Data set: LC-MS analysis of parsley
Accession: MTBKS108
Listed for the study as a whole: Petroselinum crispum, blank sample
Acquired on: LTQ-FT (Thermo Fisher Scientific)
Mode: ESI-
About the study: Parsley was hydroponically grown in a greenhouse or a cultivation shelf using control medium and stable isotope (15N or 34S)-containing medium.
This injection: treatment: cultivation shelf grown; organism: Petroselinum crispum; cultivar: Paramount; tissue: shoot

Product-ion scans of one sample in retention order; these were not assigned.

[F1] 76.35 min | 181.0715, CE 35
> 50 %: [163.011]
15–50 %: [88.943 100.943 118.928]
4–15 %: [59.021 70.974 84.979 112.966 130.993 143.047 148.868 161.011]
≤ 4 %: [73.035 87.003 115.028 124.969]

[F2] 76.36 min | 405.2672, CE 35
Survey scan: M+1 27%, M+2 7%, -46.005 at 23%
> 50 %: [359.208]
15–50 %: [341.380]
4–15 %: [387.419]
≤ 4 %: [361.033]

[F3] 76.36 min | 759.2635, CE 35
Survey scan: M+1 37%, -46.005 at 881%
> 50 %: [680.331 716.373 741.582]
15–50 %: [342.159 523.149 524.599 589.814 627.668 628.567 633.651 634.409 648.273 675.810 706.546 742.556]
4–15 %: [494.992 670.050 735.089]

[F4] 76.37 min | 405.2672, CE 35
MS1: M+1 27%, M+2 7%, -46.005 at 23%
> 50 %: [389.347]
15–50 %: [343.389 361.147]
4–15 %: [329.180]
≤ 4 %: [237.210 293.282 302.858 305.285 311.013 345.400 369.156 385.219]

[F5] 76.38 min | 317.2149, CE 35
> 50 %: [299.337]
4–15 %: [301.127]
≤ 4 %: [233.029 270.900 273.218 289.140]

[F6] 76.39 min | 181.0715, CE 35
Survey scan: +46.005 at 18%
> 50 %: [163.024]
15–50 %: [88.992 100.980 118.905]
4–15 %: [84.993 113.017 115.019 131.018 142.984 148.952 161.016]
≤ 4 %: [58.971 70.984 73.077 86.940 126.986 144.973]

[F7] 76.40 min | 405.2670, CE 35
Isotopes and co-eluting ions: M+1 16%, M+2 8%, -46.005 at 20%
> 50 %: [359.329]
15–50 %: [341.302]
4–15 %: [387.314]
≤ 4 %: [197.133 305.212 329.762 345.176]

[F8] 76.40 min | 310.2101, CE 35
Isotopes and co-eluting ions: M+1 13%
> 50 %: [292.258]
15–50 %: [171.015 172.053 201.003 274.213 291.206]
4–15 %: [137.152 183.056 183.908 185.098 202.210 214.108]
≤ 4 %: [138.004 186.185 213.059 230.160 234.173 273.148]

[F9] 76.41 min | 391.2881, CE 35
> 50 %: [345.209]
4–15 %: [337.221 373.330]
≤ 4 %: [131.155 211.195 247.248 291.274 295.214 307.176 312.324 345.975 356.248 359.356 376.344]

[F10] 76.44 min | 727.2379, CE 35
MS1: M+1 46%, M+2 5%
> 50 %: [501.285 551.195]
15–50 %: [353.276 395.069 502.438 519.387 533.162 537.443 552.249 682.046]
4–15 %: [371.146 381.402 396.323 489.380 681.225 683.431 709.306 710.325]

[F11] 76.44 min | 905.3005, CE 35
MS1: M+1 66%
> 50 %: [711.392 887.405]
15–50 %: [515.171 663.157 693.284 727.687 763.139 857.305 875.237]
4–15 %: [371.205 471.390 514.177 649.446 679.290 697.595 841.329 846.965 860.046]

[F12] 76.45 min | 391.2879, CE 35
> 50 %: [345.302]
4–15 %: [293.292 327.296 373.295]
≤ 4 %: [193.220 235.085 291.230 307.173 311.276 330.252 331.053 355.264 374.088]

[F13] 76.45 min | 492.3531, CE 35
> 50 %: [255.218]
15–50 %: [446.187 454.293 456.334]
4–15 %: [175.009 457.089 473.145 474.136 475.092]
≤ 4 %: [190.889 359.914 370.710 385.743 406.768 408.420 429.177 447.834 490.169]

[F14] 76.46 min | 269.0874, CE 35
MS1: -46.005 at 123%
> 50 %: [223.096]
15–50 %: [225.154 251.180 254.104]
4–15 %: [148.965 201.122 207.065 226.166 227.072 240.106 241.108]
≤ 4 %: [117.044 127.155 128.958 169.934 181.146 198.080 224.045]

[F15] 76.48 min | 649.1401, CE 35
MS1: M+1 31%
> 50 %: [605.366]
4–15 %: [591.365 602.976 631.409 640.409]
≤ 4 %: [327.375 355.180 395.424 447.380 448.353 454.298 461.530 471.437 559.171 563.231 607.614 613.008 613.668]

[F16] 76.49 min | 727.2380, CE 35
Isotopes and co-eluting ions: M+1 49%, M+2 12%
> 50 %: [501.327 551.320]
15–50 %: [502.359 503.334 519.270 552.376 709.226]
4–15 %: [341.326 353.215 354.260 371.155 395.277 515.363 534.242 681.601 683.156 684.471 696.360]

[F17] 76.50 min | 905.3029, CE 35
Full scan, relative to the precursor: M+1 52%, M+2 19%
> 50 %: [711.208 887.253]
15–50 %: [515.062 634.264 693.011 697.297 729.287 791.490 857.354 875.388 886.350]
4–15 %: [281.253 427.397 501.026 663.447 693.828 869.182 887.864]

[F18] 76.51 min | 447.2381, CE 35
> 50 %: [301.230]
4–15 %: [144.986 148.975 163.033 283.280 401.288 403.404 417.250 429.366]
≤ 4 %: [158.913 179.034 181.058 267.307 347.192 369.210 385.323 415.447 431.174]

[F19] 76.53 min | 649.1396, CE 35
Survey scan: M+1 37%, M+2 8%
> 50 %: [605.240]
4–15 %: [630.805]
≤ 4 %: [212.873 252.281 274.245 281.130 355.106 409.063 443.320 493.510 546.327 559.439 564.182 565.266 586.497 605.858 631.683]

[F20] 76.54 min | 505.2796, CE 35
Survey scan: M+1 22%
> 50 %: [413.361 431.322]
4–15 %: [144.999]
≤ 4 %: [285.293 369.450 393.424 432.244 443.405 459.311 487.157]

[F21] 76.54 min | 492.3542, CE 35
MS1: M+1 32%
> 50 %: [446.249]
15–50 %: [454.241 456.176]
4–15 %: [236.240 301.025 327.316 402.222 423.229 455.175 457.323 463.969]
≤ 4 %: [202.875 210.079 381.820 417.400 418.458 424.066 475.450]

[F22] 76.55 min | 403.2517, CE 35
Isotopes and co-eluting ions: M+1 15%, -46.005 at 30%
> 50 %: [339.353 357.183]
15–50 %: [384.919]
4–15 %: [145.058 152.971 173.074 233.267 301.313 331.379 343.206 359.163 359.766 367.297 387.692 388.819]
≤ 4 %: [218.864 351.040 386.001]

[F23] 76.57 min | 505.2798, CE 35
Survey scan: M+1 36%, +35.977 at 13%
> 50 %: [413.332 431.428]
4–15 %: [145.014]
≤ 4 %: [285.226 459.242]

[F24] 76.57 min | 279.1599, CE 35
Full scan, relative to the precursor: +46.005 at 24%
> 50 %: [178.115 207.227 221.896 235.144]
4–15 %: [137.065 261.010]
≤ 4 %: [116.861 149.018 149.883 151.150 161.138 217.267 242.974]

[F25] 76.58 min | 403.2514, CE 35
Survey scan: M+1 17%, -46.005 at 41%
> 50 %: [339.312 357.187]
15–50 %: [385.472]
4–15 %: [219.001 233.077 315.234 341.318 359.342 384.474 387.221]
≤ 4 %: [145.184 148.988 306.902 335.316 349.118 358.441 375.376 386.471]

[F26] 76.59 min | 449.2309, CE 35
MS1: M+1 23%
> 50 %: [153.039]
15–50 %: [301.209 302.279 403.316]
4–15 %: [146.081 171.062 391.240 405.147 413.278 431.377]
≤ 4 %: [147.066 284.312 321.119 323.167 349.189 361.228 404.130 419.443]

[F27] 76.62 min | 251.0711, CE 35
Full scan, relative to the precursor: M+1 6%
> 50 %: [208.098 223.037]
15–50 %: [164.939 205.169 207.117 209.201 222.173 231.022]
4–15 %: [125.168 149.062 160.986 166.882 181.126 189.188 193.141 206.041 230.254 235.263]

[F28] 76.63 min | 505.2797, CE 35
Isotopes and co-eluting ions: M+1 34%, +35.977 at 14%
> 50 %: [431.334]
15–50 %: [413.363 414.383 432.433]
4–15 %: [144.894]
≤ 4 %: [285.295 345.345]

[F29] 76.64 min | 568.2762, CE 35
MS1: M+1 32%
> 50 %: [505.417]
4–15 %: [521.417 522.127 532.205 540.055 549.313]
≤ 4 %: [209.122 241.131 395.881 421.414 440.111 472.340 475.297 508.196 509.300 524.315 550.491 553.760]

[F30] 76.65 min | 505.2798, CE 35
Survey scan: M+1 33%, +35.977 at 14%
> 50 %: [413.353 431.335 432.320]
15–50 %: [414.308]
4–15 %: [145.030]
≤ 4 %: [145.972 163.015 285.341 470.296]

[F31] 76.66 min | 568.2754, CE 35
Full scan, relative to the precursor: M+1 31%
> 50 %: [505.359]
4–15 %: [387.900 435.965 506.025 508.495 522.126 525.832]
≤ 4 %: [420.209 449.676 469.995 472.200 504.279 536.950 550.480]

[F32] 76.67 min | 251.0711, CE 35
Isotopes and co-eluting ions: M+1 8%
> 50 %: [207.132 209.156 223.089]
15–50 %: [160.986 195.136 205.046 222.070 233.173 234.951]
4–15 %: [125.119 135.015 149.175 159.150 168.140 168.948 191.143 220.078 220.968]

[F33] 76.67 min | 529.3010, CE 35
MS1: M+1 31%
> 50 %: [207.204 494.295]
15–50 %: [230.945 243.101 293.205 309.354 335.182 366.981 376.412 415.401 429.473 437.409 443.038 483.480 493.204 511.508]
4–15 %: [455.961 457.278]

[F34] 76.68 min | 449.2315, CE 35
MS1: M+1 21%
> 50 %: [153.012]
15–50 %: [404.939]
4–15 %: [150.820 171.038 309.803 403.368 431.436]
≤ 4 %: [213.876 283.184 302.283 325.336 348.070 354.250 364.839 410.910 413.197 430.781 432.185]

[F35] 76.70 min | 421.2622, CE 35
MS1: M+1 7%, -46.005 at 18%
> 50 %: [357.405]
15–50 %: [325.353]
4–15 %: [242.892 257.169 321.314 323.370 337.269 339.290 360.188 375.415 377.077 378.278 404.460 406.860]
≤ 4 %: [201.097 335.169 359.385 385.336]

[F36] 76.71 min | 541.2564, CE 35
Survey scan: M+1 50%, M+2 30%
> 50 %: [495.120 505.238]
15–50 %: [309.041 311.324 440.435 487.313 497.333 505.952 512.948 514.018 523.367 524.174]
4–15 %: [156.900 168.905 350.102 363.354 463.147 479.528]

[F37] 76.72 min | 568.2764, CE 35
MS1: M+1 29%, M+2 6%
> 50 %: [506.470]
15–50 %: [522.831 525.517 533.731 551.358]
4–15 %: [268.165 279.169 417.242 436.024 519.623 523.706 530.421 537.146]
≤ 4 %: [304.253 385.146 480.380 494.581 509.539]

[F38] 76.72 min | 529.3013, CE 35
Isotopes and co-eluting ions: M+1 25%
> 50 %: [293.230 330.904 371.243 443.056 483.091 485.277 494.383 511.398]
15–50 %: [194.060 201.166 207.198 269.824 283.284 342.990 369.363 383.067 512.547 513.302]

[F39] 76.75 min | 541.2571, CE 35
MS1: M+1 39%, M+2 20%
> 50 %: [497.340 505.434]
15–50 %: [251.117 262.207 295.283 311.207 451.137 495.340 523.669]
4–15 %: [179.191 369.109 395.306 415.300 439.394 483.664 504.323 509.458 539.451]

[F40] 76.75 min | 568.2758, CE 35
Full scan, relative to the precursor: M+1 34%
> 50 %: [506.368]
15–50 %: [295.298 433.403 485.251 511.425 512.074 523.201 525.311 533.375 551.389]
4–15 %: [243.867 407.278 427.079 443.393 465.259 467.524 497.261 507.241]

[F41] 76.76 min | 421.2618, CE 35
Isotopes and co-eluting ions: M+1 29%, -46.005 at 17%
> 50 %: [357.337]
15–50 %: [325.302 339.299 341.211 374.777 375.404 377.272]
4–15 %: [255.137 271.033 307.138 319.887 382.953 384.331 387.370 389.304 393.152 395.809 397.676]

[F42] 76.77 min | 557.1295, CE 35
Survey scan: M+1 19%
> 50 %: [513.303]
15–50 %: [512.674]
4–15 %: [205.954 264.023 338.390 349.303 483.521 511.178 538.444 539.322]
≤ 4 %: [191.170 285.013 325.186 345.330 393.107 468.464 520.441 525.460]

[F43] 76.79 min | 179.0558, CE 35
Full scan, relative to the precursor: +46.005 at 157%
> 50 %: [161.010]
15–50 %: [88.978 164.148]
4–15 %: [116.862 131.029 134.844 142.950 158.963]
≤ 4 %: [87.057 96.861 101.086 105.144 108.896 118.939 121.009 128.939 140.968 148.974]

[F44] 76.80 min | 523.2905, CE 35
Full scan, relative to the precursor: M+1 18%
> 50 %: [505.384]
4–15 %: [407.189 477.373]
≤ 4 %: [170.951 277.187 325.328 397.261 417.280 435.137 436.839 448.866 454.882 467.456 479.492 480.996 485.516 495.565 519.249]

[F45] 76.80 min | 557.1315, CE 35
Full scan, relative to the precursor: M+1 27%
> 50 %: [513.177]
4–15 %: [261.212 480.705 511.800 515.456 521.640 539.517]
≤ 4 %: [188.069 241.984 295.355 328.300 389.153 461.699 471.151 498.846 527.352 529.072 553.085]

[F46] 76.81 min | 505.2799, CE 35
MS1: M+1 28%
> 50 %: [414.369 432.354]
15–50 %: [415.320 433.424]
4–15 %: [145.067 413.336]
≤ 4 %: [146.102 346.331 461.188 463.358]

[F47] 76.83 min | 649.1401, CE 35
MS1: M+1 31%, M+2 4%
> 50 %: [606.437]
15–50 %: [605.752]
4–15 %: [515.401 525.499 566.344 575.941 604.051 613.326 614.595 631.597 633.449]
≤ 4 %: [234.880 337.232 479.266 587.592 590.847 608.289 616.120]

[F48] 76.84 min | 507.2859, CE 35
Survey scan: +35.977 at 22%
> 50 %: [432.348]
15–50 %: [414.375 415.388 431.433 433.322]
4–15 %: [145.059 146.008 413.428]
≤ 4 %: [236.993 285.253 463.436 471.121 477.040 489.394]

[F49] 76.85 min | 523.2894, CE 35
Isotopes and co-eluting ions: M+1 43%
> 50 %: [505.383]
15–50 %: [295.144]
≤ 4 %: [165.019 226.938 339.078 349.067 393.032 407.302 431.198 439.477 464.970 476.962 479.081 479.823 480.442 487.234]

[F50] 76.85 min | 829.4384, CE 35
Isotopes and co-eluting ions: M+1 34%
> 50 %: [296.104 311.368 502.587 783.327 821.262]
15–50 %: [471.207 499.296 501.882 507.406 533.711 549.516 550.480 693.240 744.599 768.390 784.076 785.240 794.547]

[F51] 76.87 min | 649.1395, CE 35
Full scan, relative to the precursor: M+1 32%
> 50 %: [606.313]
15–50 %: [605.303]
4–15 %: [397.020 525.534 553.792 576.218 604.189 631.374]
≤ 4 %: [292.975 341.155 379.289 435.389 469.092 515.325 594.198 603.509 610.344 614.385]

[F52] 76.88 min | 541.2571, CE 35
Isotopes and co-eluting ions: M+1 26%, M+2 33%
> 50 %: [311.244 496.215 506.361]
15–50 %: [153.022 218.272 293.025 301.205 312.172 380.088 397.653 442.391 497.597 524.201 526.821]
4–15 %: [321.047 463.305 498.328]

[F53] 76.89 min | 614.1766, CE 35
> 50 %: [409.294 545.441 574.878]
15–50 %: [203.091 306.078 316.931 392.462 476.246 481.150 508.432 511.413 537.909 554.393 561.941 567.729 570.495 578.273 585.480]

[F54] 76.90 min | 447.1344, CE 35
> 50 %: [347.318 417.251]
15–50 %: [149.055 158.825 179.002 279.350 401.002 432.315]
4–15 %: [153.011 301.305 348.373 367.218 389.281 403.351 418.443 429.445 431.321 433.176]

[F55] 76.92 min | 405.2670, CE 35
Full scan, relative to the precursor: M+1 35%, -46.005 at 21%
> 50 %: [359.282]
15–50 %: [341.361]
4–15 %: [387.099]
≤ 4 %: [309.104 345.334 361.195 389.441]

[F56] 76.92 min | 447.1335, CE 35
> 50 %: [417.235]
15–50 %: [148.918 158.838 267.304 279.212 347.204 353.160 401.259 403.422 418.313 432.300]
4–15 %: [225.162 301.213 348.431 359.225 367.200 387.399 411.454]

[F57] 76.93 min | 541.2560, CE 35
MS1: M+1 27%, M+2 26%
> 50 %: [343.142 496.839 505.576 525.434]
15–50 %: [185.192 237.286 279.086 353.379 425.438 435.187 499.115 507.308 523.059 528.655]
4–15 %: [269.933 508.547]

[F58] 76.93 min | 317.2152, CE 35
> 50 %: [299.258]
≤ 4 %: [270.949 273.186 289.288 301.370]

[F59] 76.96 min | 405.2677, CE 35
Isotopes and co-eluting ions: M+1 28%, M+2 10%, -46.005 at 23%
> 50 %: [359.304]
15–50 %: [341.294 387.381]
≤ 4 %: [293.325 333.350 361.224 377.234]

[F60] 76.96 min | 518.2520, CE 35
> 50 %: [431.234]
4–15 %: [152.997 472.289 474.427 482.255 500.015]
≤ 4 %: [298.038 397.194 405.224 439.931 480.024 501.555 515.109]

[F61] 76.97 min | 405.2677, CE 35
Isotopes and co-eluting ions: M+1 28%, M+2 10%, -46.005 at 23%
> 50 %: [389.344]
15–50 %: [343.327 361.225]
4–15 %: [329.212]
≤ 4 %: [311.168 315.331 325.230 337.246 360.351 361.832 363.429 371.270]

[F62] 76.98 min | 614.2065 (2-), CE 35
> 50 %: [596.255]
15–50 %: [232.168 251.213 343.527 388.925 434.269 455.929 457.281 469.198 479.002 485.371 508.300 529.796 553.483 570.305 577.701 595.137 597.282]

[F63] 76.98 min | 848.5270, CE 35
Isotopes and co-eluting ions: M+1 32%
> 50 %: [788.541 802.386]
15–50 %: [736.058 804.479 835.021]
4–15 %: [306.181 385.965 537.604 538.495 640.853 666.336 743.529 748.137 770.601 780.728 829.557 830.458 833.992]

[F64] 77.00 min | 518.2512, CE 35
> 50 %: [431.333]
4–15 %: [152.931]
≤ 4 %: [433.822 446.392 472.195 474.455 479.884 482.341 500.478]

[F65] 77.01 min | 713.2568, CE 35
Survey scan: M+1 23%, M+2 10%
> 50 %: [505.214 537.340]
15–50 %: [369.227 519.068 695.072 698.402]
4–15 %: [311.207 341.296 383.430 523.273 533.301 538.567 551.588 555.250 666.069 667.475 669.528 677.210]

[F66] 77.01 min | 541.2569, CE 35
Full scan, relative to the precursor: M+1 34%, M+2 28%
> 50 %: [506.346]
15–50 %: [311.228 496.262 497.379 504.149 524.050]
4–15 %: [250.140 262.158 364.304 382.214 427.279 447.480 494.356 510.943 527.211 536.561]
≤ 4 %: [483.303]

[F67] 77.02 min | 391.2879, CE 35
> 50 %: [345.210]
4–15 %: [346.796 373.315]
≤ 4 %: [192.032 243.207 263.155 303.705 327.298 337.341 346.078 355.241 357.444 364.130 375.247]

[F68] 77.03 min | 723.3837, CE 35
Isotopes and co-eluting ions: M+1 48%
> 50 %: [677.116]
15–50 %: [295.316]
4–15 %: [277.155 343.262 383.272 397.305 401.295 462.889 475.427 631.121 647.424 677.859 679.402 690.668 699.966 704.861 705.468]
≤ 4 %: [390.414]

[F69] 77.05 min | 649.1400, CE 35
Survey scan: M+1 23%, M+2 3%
> 50 %: [605.323]
4–15 %: [631.360]
≤ 4 %: [246.006 297.311 320.724 411.144 487.954 515.455 521.538 534.263 551.353 570.231 573.447 602.487 616.392 617.210 621.430 633.341]

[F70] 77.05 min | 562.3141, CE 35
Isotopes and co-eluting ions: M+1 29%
> 50 %: [502.378]
15–50 %: [269.137]
4–15 %: [431.225]
≤ 4 %: [277.296 443.290 516.290 544.287]

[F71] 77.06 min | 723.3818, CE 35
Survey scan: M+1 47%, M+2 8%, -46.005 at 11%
> 50 %: [677.339]
4–15 %: [397.142 415.222 619.129 639.056 678.684 686.212 686.851 704.961]
≤ 4 %: [383.191 392.368 465.322 517.227 551.229 570.313 674.785 685.383 708.482]

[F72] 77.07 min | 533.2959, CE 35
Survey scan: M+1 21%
> 50 %: [251.270 487.145]
15–50 %: [253.201]
4–15 %: [453.217 496.124 497.458 498.312 523.973]
≤ 4 %: [192.052 246.061 257.982 272.008 293.220 427.140 429.424 443.353 449.352 516.596]

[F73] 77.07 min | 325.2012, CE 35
> 50 %: [307.246]
≤ 4 %: [153.066 163.015 182.887 197.011 225.074 281.292 289.204]

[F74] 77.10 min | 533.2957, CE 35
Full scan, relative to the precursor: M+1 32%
> 50 %: [251.292 487.122]
4–15 %: [252.974]
≤ 4 %: [294.358 339.229 415.182 441.024 457.211 479.513 489.384 496.215 497.083 501.538 515.233]
